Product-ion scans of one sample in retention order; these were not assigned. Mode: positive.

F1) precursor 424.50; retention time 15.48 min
- 50-100%: 414.214
- 10-50%: 376.259 409.164 409.277 411.286 415.218 416.210 417.238
- 0-10%: 135.116 147.115 161.131 175.146 185.116 215.178 243.208 257.226 269.211 319.191 347.220 355.263 373.273 377.260 384.082 385.305 391.285 393.278 401.142 402.138 407.207 413.270 414.298 416.319 419.227 421.310

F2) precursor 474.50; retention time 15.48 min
- 50-100%: 429.299
- 10-50%: 430.304 447.312 465.320
- 0-10%: 341.018 385.312 431.305 448.311

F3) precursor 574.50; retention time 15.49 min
- 50-100%: 564.363 567.159 569.196
- 10-50%: 357.277 358.278 363.322 365.304 367.321 401.326 464.287 551.191 551.283 552.190 553.260 554.277 556.423 557.278 557.377 559.301 560.317 561.310 563.240 563.341 564.265 565.261 565.365 566.231 566.378 567.276 567.370 568.158 569.292 570.197 571.301

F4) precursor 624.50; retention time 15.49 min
- 50-100%: 299.138 355.069 602.330 610.190 611.182 613.323 614.326 615.318 619.378
- 10-50%: 221.084 356.070 357.065 377.307 413.327 440.132 443.354 579.177 601.331 603.326 604.332 605.334 607.357 612.184 613.185 614.269 615.181 615.249 616.170 616.319 616.464 617.168 617.312 617.455 620.395 621.216 622.357

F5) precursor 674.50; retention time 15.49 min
- 50-100%: 483.121 517.322 651.359 653.279 659.300 661.302 668.204 669.229 671.253
- 10-50%: 165.091 280.261 309.315 339.072 429.089 441.339 459.357 485.349 501.356 569.179 619.392 633.292 633.330 637.154 652.314 652.371 653.369 654.304 654.395 655.447 656.371 657.325 658.329 663.340 665.323 670.202

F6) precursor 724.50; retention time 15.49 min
- 50-100%: 708.419 710.403 711.424 717.342 718.356 722.432
- 10-50%: 463.359 553.317 613.395 701.228 701.358 703.396 705.349 707.362 707.428 709.307 710.318 710.459 711.075 712.354 713.084 713.317 713.378 714.318 715.348 716.229 716.335 719.366 720.365 721.367

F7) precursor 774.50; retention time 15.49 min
- 50-100%: 414.216 769.302
- 10-50%: 184.074 376.257 393.283 398.241 415.215 416.214 607.449 729.304 751.303 752.445 755.349 756.331 756.436 757.369 758.220 758.559 759.221 759.567 760.231 761.370 762.445 763.359 764.333 765.353 766.352 767.378 768.521 770.306 770.383 770.591
- 0-10%: 730.308 758.458 760.376 774.492

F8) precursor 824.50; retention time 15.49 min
- 50-100%: 804.452 805.272 806.486 807.540 813.363 820.442 821.447
- 10-50%: 120.078 414.206 589.398 645.355 801.413 802.393 802.975 803.378 803.656 805.408 806.567 807.010 807.170 807.405 808.438 808.551 809.349 809.429 810.976 812.524 812.562 815.361 818.485 819.416 820.398 821.540 822.453

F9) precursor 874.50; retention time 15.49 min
- 50-100%: 425.140 429.249 482.112 503.269 541.230 579.540 585.166 842.979 850.379 852.782 853.421 855.017 855.133 855.389 856.539 858.948 859.336 860.952 861.340 861.412 863.394 866.762 870.498 871.507
- 10-50%: 120.077 544.276

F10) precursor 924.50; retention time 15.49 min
- 50-100%: 429.296
- 10-50%: 120.080 414.215 416.217 430.308 465.319 482.348 487.308 503.274 876.639 902.448 904.485 905.145 906.793 907.811 908.959 909.290 909.536 910.460 910.835 911.018 911.455 911.623 912.625 912.866 913.582 914.574 915.351 918.914 920.433 921.248 921.394 921.525 922.496

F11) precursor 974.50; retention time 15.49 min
- 50-100%: 503.275 967.574
- 10-50%: 487.305 504.280 899.597 934.639 936.677 937.854 939.009 951.585 952.524 954.063 954.354 954.874 955.511 955.963 962.413 963.512 964.449 966.273 966.612 966.928 968.598 969.520 970.120 970.602 970.734 970.957 971.355 971.990 972.048 972.192 972.459 972.798

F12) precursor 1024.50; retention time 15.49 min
- 50-100%: 416.214 541.232 544.275 1000.935 1004.046 1005.451 1005.573 1006.537 1007.566 1008.539 1012.363 1017.304 1022.575
- 10-50%: 248.125 398.190 585.181 982.435 988.222 1003.523 1004.924 1009.220 1010.533 1013.253 1014.432 1016.908 1019.474 1021.430 1022.843 1024.488

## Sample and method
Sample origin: Homo sapiens
Instrument: TripleTOF 5600+
Clinical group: NASH with hepatocellular carcinoma
Material: serum
Method: SWATH positive mode
Study: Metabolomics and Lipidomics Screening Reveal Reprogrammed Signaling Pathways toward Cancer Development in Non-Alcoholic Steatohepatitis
